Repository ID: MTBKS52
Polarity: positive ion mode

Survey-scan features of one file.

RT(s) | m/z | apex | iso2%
731 | 371.276 | 2.9e1 | -
731 | 597.301 | 2.2e1 | -
731 | 102.089 | 7.1e0 | -
731 | 349.290 | 2.6e1 | -
731 | 156.991 | 1.6e1 | -
731 | 140.960 | 1.5e1 | -
731 | 145.953 | 1.4e1 | -
732 | 394.344 | 2.0e1 | -
732 | 149.947 | 6.1e0 | -
733 | 498.348 | 4.3e1 | -
734 | 158.961 | 5.0e1 | -
734 | 158.000 | 2.5e1 | -
735 | 140.996 | 2.5e1 | -
735 | 243.885 | 1.5e1 | -
735 | 100.011 | 1.0e1 | -
736 | 125.971 | 7.1e0 | -
736 | 145.958 | 1.6e1 | -
737 | 371.278 | 1.8e1 | -
737 | 380.336 | 1.8e1 | -
737 | 223.985 | 1.3e1 | -
737 | 130.006 | 1.0e1 | -
737 | 101.509 | 9.1e0 | -
737 | 544.334 | 8.1e0 | -
737 | 114.961 | 7.3e0 | -
738 | 115.965 | 2.5e1 | -
738 | 349.288 | 1.4e1 | -
739 | 424.357 | 1.0e1 | -
739 | 113.013 | 2.3e1 | -
740 | 186.954 | 2.1e1 | -
740 | 245.895 | 8.5e0 | -
741 | 139.990 | 4.7e1 | -
741 | 100.508 | 4.5e1 | -
741 | 184.989 | 3.2e1 | -
741 | 111.980 | 1.1e1 | -
742 | 600.472 | 9.1e0 | -
742 | 101.505 | 7.1e0 | -
743 | 357.261 | 1.0e1 | -
743 | 165.985 | 1.7e1 | -
744 | 154.962 | 1.1e1 | -
744 | 139.987 | 5.3e1 | -
744 | 112.517 | 2.3e1 | -
744 | 130.966 | 1.4e1 | -
744 | 688.502 | 7.1e0 | -
745 | 102.093 | 5.1e0 | -
745 | 243.882 | 2.0e1 | -
745 | 110.520 | 9.1e0 | -
745 | 101.006 | 8.1e0 | -
745 | 102.026 | 6.6e0 | -
746 | 113.012 | 1.6e1 | -
746 | 114.017 | 7.1e0 | -
746 | 124.962 | 6.1e0 | -
746 | 111.521 | 3.5e1 | -
746 | 138.975 | 1.0e1 | -
747 | 142.984 | 1.4e1 | -
747 | 117.960 | 1.2e1 | -
747 | 313.905 | 8.1e0 | -
747 | 163.989 | 6.1e0 | -
747 | 178.997 | 6.1e0 | -
748 | 143.958 | 3.6e1 | -
748 | 101.014 | 6.1e0 | -
748 | 396.351 | 5.1e0 | -
749 | 141.963 | 4.9e1 | -
749 | 284.910 | 8.1e0 | -
749 | 424.349 | 7.1e0 | -
750 | 184.989 | 4.2e1 | -
750 | 130.965 | 1.2e1 | -
750 | 128.952 | 2.1e1 | -
750 | 182.188 | 8.1e0 | -
751 | 113.967 | 3.0e1 | -
751 | 145.949 | 2.1e1 | -
752 | 145.956 | 2.1e1 | -
752 | 109.519 | 7.1e0 | -
752 | 184.984 | 4.3e1 | -
752 | 141.990 | 1.5e1 | -
753 | 140.998 | 2.6e1 | -
753 | 137.964 | 1.4e1 | -
753 | 440.358 | 1.0e1 | -
753 | 100.010 | 1.9e1 | -
753 | 561.373 | 8.1e0 | -
754 | 186.969 | 3.7e1 | -
754 | 445.305 | 8.1e0 | -
754 | 540.448 | 6.3e0 | -
754 | 158.964 | 3.4e1 | -
754 | 113.014 | 2.7e1 | -
755 | 241.884 | 2.2e1 | -
755 | 512.405 | 2.0e1 | -
755 | 128.947 | 1.9e1 | -
755 | 112.089 | 6.6e0 | -
755 | 451.365 | 6.1e0 | -
756 | 335.270 | 9.1e0 | -
756 | 112.973 | 6.7e0 | -
757 | 205.091 | 1.1e1 | -
757 | 169.976 | 7.1e0 | -
757 | 149.023 | 3.1e1 | -
758 | 149.020 | 2.9e1 | -
758 | 165.983 | 1.5e1 | -
758 | 124.959 | 7.1e0 | -
759 | 115.964 | 2.6e1 | -
759 | 517.366 | 1.4e1 | -
759 | 301.142 | 1.4e1 | -
759 | 111.979 | 1.1e1 | -
759 | 473.336 | 2.3e1 | -
760 | 141.962 | 4.6e1 | -
760 | 140.996 | 2.8e1 | -
760 | 243.889 | 2.4e1 | -
760 | 141.985 | 2.3e1 | -
761 | 452.374 | 7.1e0 | -
761 | 101.510 | 6.1e0 | -
761 | 286.897 | 6.1e0 | -
762 | 366.367 | 1.6e1 | -
762 | 138.985 | 1.1e1 | -
763 | 113.965 | 3.5e1 | -
763 | 145.959 | 1.7e1 | -
763 | 159.970 | 6.1e0 | -
763 | 103.960 | 6.1e0 | -
764 | 546.311 | 7.1e0 | -
764 | 125.967 | 6.1e0 | -
764 | 140.997 | 2.7e1 | -
764 | 128.947 | 1.5e1 | -
765 | 101.506 | 1.0e1 | -
765 | 115.968 | 2.6e1 | -
765 | 243.885 | 1.9e1 | -
765 | 117.959 | 1.6e1 | -
765 | 113.011 | 1.5e1 | -
766 | 468.386 | 2.5e1 | -
766 | 186.974 | 4.4e1 | -
766 | 380.330 | 1.0e1 | -
767 | 100.011 | 1.9e1 | -
767 | 512.418 | 1.2e1 | -
767 | 130.005 | 8.1e0 | -
767 | 115.965 | 3.5e1 | -
768 | 184.985 | 5.0e1 | -
768 | 429.314 | 3.1e1 | -
768 | 128.952 | 1.6e1 | -
768 | 169.974 | 5.1e0 | -
769 | 158.006 | 2.2e1 | -
769 | 124.955 | 7.2e0 | -
769 | 140.946 | 6.8e0 | -
770 | 424.350 | 1.5e1 | -
770 | 159.972 | 9.0e0 | -
770 | 496.423 | 6.5e0 | -
770 | 149.022 | 6.1e0 | -
770 | 429.309 | 4.1e1 | -
770 | 142.990 | 1.3e1 | -
770 | 110.523 | 6.1e0 | -
770 | 401.290 | 5.1e0 | -
771 | 241.886 | 2.3e1 | -
771 | 363.300 | 1.4e1 | -
771 | 101.011 | 1.3e1 | -
771 | 154.963 | 1.1e1 | -
771 | 125.964 | 1.1e1 | -
771 | 111.980 | 1.0e1 | -
771 | 385.296 | 2.0e1 | -
771 | 112.090 | 8.5e0 | -
772 | 182.960 | 3.4e1 | -
772 | 186.944 | 1.1e1 | -
772 | 101.505 | 8.1e0 | -
772 | 130.966 | 1.3e1 | -
773 | 143.962 | 5.2e1 | -
773 | 366.370 | 3.2e1 | -
773 | 394.353 | 1.2e1 | -
773 | 284.908 | 7.1e0 | -
774 | 124.958 | 7.1e0 | -
774 | 158.957 | 3.5e1 | -
774 | 223.988 | 1.9e1 | -
775 | 408.366 | 2.7e1 | -
775 | 186.969 | 3.2e1 | -
775 | 144.977 | 1.0e1 | -
776 | 112.516 | 2.7e1 | -
776 | 531.259 | 1.4e1 | -
777 | 367.354 | 1.2e1 | -
777 | 286.911 | 6.7e0 | -
777 | 195.997 | 6.1e0 | -
777 | 165.987 | 1.7e1 | -
778 | 111.517 | 4.3e1 | -
778 | 146.984 | 7.1e0 | -
779 | 565.197 | 1.5e1 | -
779 | 509.282 | 3.4e1 | -
780 | 424.359 | 9.3e0 | -
780 | 452.380 | 7.1e0 | -
781 | 158.003 | 2.0e1 | -
781 | 143.956 | 4.0e1 | -
782 | 186.980 | 2.3e1 | -
782 | 350.318 | 1.4e1 | -
782 | 468.377 | 1.3e1 | -
782 | 145.951 | 2.1e1 | -
783 | 394.351 | 1.5e1 | -
783 | 138.975 | 1.1e1 | -
783 | 110.018 | 3.3e1 | -
783 | 228.232 | 7.8e0 | -
784 | 101.070 | 1.8e1 | -
784 | 165.990 | 1.5e1 | -
784 | 124.960 | 8.1e0 | -
784 | 380.328 | 6.1e0 | -
784 | 575.396 | 6.1e0 | -
784 | 149.022 | 5.1e0 | -
785 | 184.988 | 5.4e1 | -
785 | 223.987 | 1.9e1 | -
785 | 154.980 | 1.5e1 | -
785 | 319.284 | 1.0e1 | -
785 | 243.881 | 2.8e1 | -
785 | 241.882 | 2.3e1 | -
787 | 158.005 | 1.2e1 | -
787 | 102.090 | 6.6e0 | -
788 | 140.961 | 1.2e1 | -
788 | 130.970 | 1.1e1 | -
788 | 100.958 | 8.1e0 | -
789 | 112.517 | 3.1e1 | -
790 | 140.995 | 3.2e1 | -
791 | 143.961 | 4.9e1 | -
791 | 223.984 | 1.8e1 | -
791 | 128.956 | 1.6e1 | -
791 | 279.190 | 9.6e0 | -
792 | 353.264 | 2.5e1 | -
792 | 243.885 | 2.5e1 | -
792 | 186.983 | 2.4e1 | -
792 | 241.879 | 2.3e1 | -
792 | 367.374 | 2.1e1 | -
792 | 100.955 | 8.1e0 | -
793 | 284.908 | 1.7e1 | -
793 | 149.023 | 8.1e0 | -
793 | 165.981 | 1.5e1 | -
793 | 130.969 | 1.4e1 | -
794 | 125.963 | 1.1e1 | -
794 | 156.995 | 9.1e0 | -
794 | 117.962 | 1.3e1 | -
794 | 380.343 | 8.1e0 | -
795 | 184.984 | 4.7e1 | -
795 | 145.955 | 2.9e1 | -
796 | 158.963 | 2.6e1 | -
796 | 526.420 | 1.4e1 | -
796 | 111.979 | 1.1e1 | -
796 | 154.967 | 1.5e1 | -
796 | 158.001 | 1.0e1 | -
797 | 137.961 | 1.0e1 | -
797 | 143.958 | 5.1e1 | -
797 | 140.994 | 3.0e1 | -
797 | 142.992 | 1.8e1 | -
797 | 144.983 | 1.3e1 | -
797 | 493.152 | 1.0e1 | -
798 | 491.164 | 2.5e1 | -
798 | 182.959 | 2.3e1 | -
798 | 126.971 | 7.1e0 | -
798 | 140.998 | 2.9e1 | -
799 | 435.246 | 2.5e1 | -
799 | 241.882 | 1.9e1 | -
799 | 223.989 | 1.7e1 | -
799 | 112.966 | 6.8e0 | -
800 | 195.995 | 6.1e0 | -
800 | 112.980 | 5.9e0 | -
801 | 165.995 | 1.5e1 | -
801 | 424.366 | 1.2e1 | -
801 | 137.969 | 1.0e1 | -
802 | 110.017 | 2.9e1 | -
802 | 101.071 | 1.5e1 | -
802 | 114.014 | 9.1e0 | -
802 | 242.878 | 5.1e0 | -
802 | 143.963 | 3.9e1 | -
802 | 263.229 | 1.3e1 | -
803 | 338.275 | 1.8e1 | -
804 | 115.964 | 2.9e1 | -
805 | 156.990 | 1.4e1 | -
805 | 146.974 | 6.1e0 | -
805 | 184.984 | 5.4e1 | -
805 | 241.885 | 2.5e1 | -
805 | 102.506 | 6.1e0 | -
807 | 140.996 | 3.6e1 | -
807 | 125.969 | 7.9e0 | -
807 | 243.886 | 4.1e1 | -
807 | 142.994 | 1.5e1 | -
808 | 182.960 | 3.0e1 | -
808 | 158.960 | 2.8e1 | -
808 | 112.089 | 8.1e0 | -
809 | 284.910 | 1.4e1 | -
810 | 113.015 | 3.6e1 | -
810 | 117.960 | 1.6e1 | -
810 | 410.354 | 5.1e0 | -
811 | 142.992 | 1.7e1 | -
811 | 100.013 | 1.5e1 | -
812 | 337.268 | 4.7e1 | -
812 | 141.956 | 3.2e1 | -
812 | 473.255 | 1.4e1 | -
812 | 128.952 | 9.1e0 | -
812 | 153.974 | 6.1e0 | -
812 | 100.962 | 6.1e0 | -
812 | 101.009 | 1.1e1 | -
812 | 338.276 | 9.1e0 | -
813 | 531.385 | 7.5e0 | -
813 | 680.132 | 6.1e0 | -
813 | 156.991 | 1.2e1 | -
814 | 457.228 | 8.1e0 | -
814 | 184.983 | 4.6e1 | -
814 | 243.881 | 3.5e1 | -
814 | 746.531 | 7.1e0 | -
814 | 380.327 | 6.1e0 | -
814 | 565.190 | 6.1e0 | -
815 | 140.993 | 3.5e1 | -
815 | 506.255 | 2.9e1 | -
815 | 491.266 | 2.5e1 | -
815 | 125.965 | 1.3e1 | -
815 | 113.965 | 2.0e1 | -
815 | 1023.434 | 1.6e1 | -
816 | 304.971 | 2.8e1 | -
816 | 641.113 | 2.0e1 | -
816 | 241.889 | 1.8e1 | -
816 | 572.416 | 6.1e0 | -
817 | 110.014 | 2.3e1 | -
817 | 244.886 | 8.3e0 | -
817 | 101.006 | 8.1e0 | -
817 | 639.123 | 2.0e1 | -
817 | 364.342 | 1.1e1 | -
818 | 290.606 | 5.0e1 | -
818 | 115.963 | 2.8e1 | -
818 | 536.173 | 2.6e1 | -
818 | 1021.437 | 2.6e1 | -
818 | 145.959 | 1.5e1 | -
818 | 713.199 | 1.1e1 | -
818 | 306.969 | 1.1e1 | -
818 | 182.190 | 9.1e0 | -
818 | 947.520 | 1.5e1 | -
818 | 538.672 | 9.3e0 | -
819 | 711.195 | 2.0e1 | -
819 | 491.272 | 1.5e1 | -
819 | 1019.425 | 7.1e0 | -
819 | 686.114 | 6.1e0 | -
819 | 112.516 | 3.3e1 | -
819 | 300.980 | 1.9e1 | -
819 | 539.675 | 1.1e1 | -
820 | 271.094 | 3.5e1 | -
820 | 366.376 | 1.0e1 | -
820 | 182.963 | 2.9e1 | -
820 | 435.237 | 9.1e0 | -
820 | 100.960 | 9.1e0 | -
821 | 878.611 | 1.4e1 | -
821 | 130.961 | 7.1e0 | -
821 | 445.320 | 5.1e0 | -
822 | 101.509 | 1.0e1 | -
822 | 102.124 | 5.8e0 | -
822 | 178.997 | 8.1e0 | -
823 | 125.975 | 9.6e0 | -
823 | 167.989 | 5.1e0 | -
823 | 336.314 | 2.2e1 | -
823 | 528.393 | 7.1e0 | -
823 | 341.257 | 5.1e0 | -
824 | 101.072 | 1.9e1 | -
824 | 117.955 | 9.1e0 | -
824 | 507.239 | 7.1e0 | -
825 | 101.006 | 1.0e1 | -
825 | 114.012 | 9.1e0 | -
825 | 834.607 | 1.2e1 | -
826 | 839.549 | 1.4e1 | -
826 | 878.628 | 1.3e1 | -
826 | 658.480 | 8.5e0 | -
826 | 883.574 | 1.1e1 | -
826 | 182.188 | 8.7e0 | -
826 | 716.523 | 6.1e0 | -
827 | 526.436 | 1.3e1 | -
827 | 818.600 | 1.0e1 | -
827 | 366.370 | 6.1e0 | -
828 | 313.907 | 1.5e1 | -
828 | 101.506 | 1.1e1 | -
828 | 791.590 | 9.1e0 | -
828 | 141.984 | 3.5e1 | -
828 | 512.406 | 1.7e1 | -
829 | 158.963 | 2.1e1 | -
829 | 263.228 | 8.1e0 | -
829 | 435.227 | 7.1e0 | -
830 | 113.962 | 1.8e1 | -
830 | 422.372 | 1.4e1 | -
830 | 182.191 | 1.0e1 | -
830 | 124.956 | 6.1e0 | -
831 | 111.519 | 5.8e1 | -
831 | 473.335 | 1.5e1 | -
831 | 156.990 | 1.4e1 | -
831 | 510.491 | 5.7e0 | -
832 | 113.015 | 3.4e1 | -
832 | 165.986 | 2.0e1 | -
833 | 526.416 | 1.4e1 | -
833 | 130.965 | 7.1e0 | -
833 | 465.413 | 6.1e0 | -
833 | 140.995 | 4.3e1 | -
833 | 563.526 | 6.1e0 | -
834 | 141.981 | 4.4e1 | -
834 | 702.546 | 1.3e1 | -
834 | 167.990 | 7.1e0 | -
834 | 408.359 | 2.2e1 | -
834 | 584.461 | 1.0e1 | -
835 | 154.968 | 1.1e1 | -
835 | 338.272 | 8.0e0 | -
836 | 243.885 | 5.1e1 | -
836 | 137.964 | 1.1e1 | -
836 | 291.888 | 1.0e1 | -
836 | 178.985 | 7.1e0 | -
836 | 182.966 | 3.2e1 | -
836 | 138.978 | 1.4e1 | -
837 | 614.465 | 1.6e1 | -
837 | 100.955 | 1.1e1 | -
837 | 878.647 | 9.1e0 | -
838 | 182.962 | 2.7e1 | -
838 | 284.908 | 2.3e1 | -
